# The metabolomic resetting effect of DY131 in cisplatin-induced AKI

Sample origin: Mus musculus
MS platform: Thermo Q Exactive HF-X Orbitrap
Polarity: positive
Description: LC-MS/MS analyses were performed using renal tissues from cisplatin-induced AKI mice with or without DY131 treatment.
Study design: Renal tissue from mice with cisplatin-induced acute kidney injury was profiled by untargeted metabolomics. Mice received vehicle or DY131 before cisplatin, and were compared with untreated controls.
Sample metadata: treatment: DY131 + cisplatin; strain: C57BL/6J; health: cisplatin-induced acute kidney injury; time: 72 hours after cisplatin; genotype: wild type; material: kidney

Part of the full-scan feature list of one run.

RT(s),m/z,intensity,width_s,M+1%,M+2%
5,231.0,9.3e3,7,-,-
7,279.1,7.3e3,7,-,-
8,91.1,1.4e4,7,-,-
9,169.1,1.7e5,7,-,-
10,294.2,1.1e4,23,-,-
11,187.1,5.6e4,23,-,-
11,323.2,7.0e3,8,-,-
13,256.3,7.8e4,10,-,-
13,198.2,1.2e4,13,-,-
13,685.2,7.8e3,10,-,-
13,72.1,7.1e3,18,-,-
14,169.1,1.7e5,5,-,-
14,226.2,4.4e4,10,-,-
14,233.9,9.0e3,13,-,-
14,189.1,8.0e3,12,-,-
14,216.1,7.4e3,17,-,-
15,194.2,1.1e5,5,-,-
15,184.2,1.2e4,17,-,-
15,242.1,1.1e4,20,-,-
15,225.2,8.9e3,7,-,-
16,85.1,8.4e4,8,-,-
16,178.1,1.5e4,17,-,-
17,179.1,3.5e4,19,-,-
18,208.2,1.8e5,4,-,-
18,238.2,1.8e4,25,-,-
19,142.1,8.1e4,7,-,-
19,352.3,1.1e4,22,-,-
19,71.1,7.2e3,13,-,-
19,220.1,6.2e3,21,-,-
20,169.1,1.7e5,7,-,-
20,204.1,6.4e3,15,-,-
21,140.1,3.2e5,15,-,-
21,194.2,1.1e5,5,-,-
22,668.1,2.0e5,3,43,-
22,85.1,8.6e4,14,-,-
22,289.3,3.5e4,24,-,-
23,429.4,4.1e5,5,31,-
23,208.2,2.0e5,6,-,-
23,133.1,7.3e4,4,-,-
23,447.4,3.9e4,4,-,-
23,196.2,7.0e3,11,-,-
24,694.1,1.9e5,3,54,-
24,491.3,9.4e4,4,-,-
24,226.2,4.4e4,7,-,-
24,445.4,4.0e4,4,-,-
25,304.1,9.0e3,15,-,-
25,211.1,8.7e3,8,-,-
27,296.1,2.0e5,4,-,-
27,254.1,9.4e4,4,-,-
27,334.0,5.1e4,4,-,-
27,475.2,5.1e4,6,-,-
28,392.1,1.3e5,4,-,-
28,376.1,8.5e4,4,-,-
28,367.3,5.5e4,4,-,-
28,197.1,1.2e4,7,-,-
29,175.1,2.2e5,5,-,-
29,151.1,6.6e4,3,-,-
29,231.1,4.5e4,8,-,-
29,257.1,3.3e4,4,-,-
29,164.1,1.1e4,19,-,-
30,256.3,9.1e4,15,-,-
30,266.1,2.6e4,5,-,-
31,519.1,2.8e5,4,-,-
31,361.3,2.6e5,4,-,-
31,713.5,2.6e5,4,43,-
31,415.0,2.6e5,4,-,-
31,299.1,2.3e5,4,-,-
31,190.1,1.5e5,6,-,-
31,651.5,7.0e4,4,-,-
31,396.1,6.5e4,8,-,-
31,201.1,4.8e4,5,-,-
31,141.1,4.6e4,5,-,-
31,227.2,4.5e4,7,-,-
32,118.1,2.5e5,5,-,-
32,576.5,2.1e5,4,-,-
32,781.5,2.0e5,6,-,-
32,176.1,1.9e5,5,-,-
32,293.2,1.6e5,6,-,-
32,149.0,5.6e4,4,-,-
32,80.0,3.9e4,15,-,-
33,634.5,3.8e5,4,40,-
33,445.4,2.2e5,4,-,-
33,670.6,2.2e5,4,-,-
33,636.6,2.1e5,4,-,-
33,161.1,1.2e5,5,-,-
33,617.5,1.2e5,5,-,-
33,165.1,9.2e4,3,-,-
33,163.1,6.4e4,5,-,-
33,217.2,4.8e4,5,-,-
34,603.6,3.9e5,5,-,-
34,626.6,3.7e5,5,-,-
34,644.6,3.7e5,4,-,-
34,133.1,2.6e5,5,-,-
34,138.1,1.5e5,5,-,-
34,226.2,1.1e5,5,-,-
34,149.1,1.0e5,4,-,-
34,137.0,1.0e5,8,-,-
34,98.1,6.0e4,5,-,-
34,239.1,4.9e4,6,-,-
35,104.1,2.7e5,6,-,-
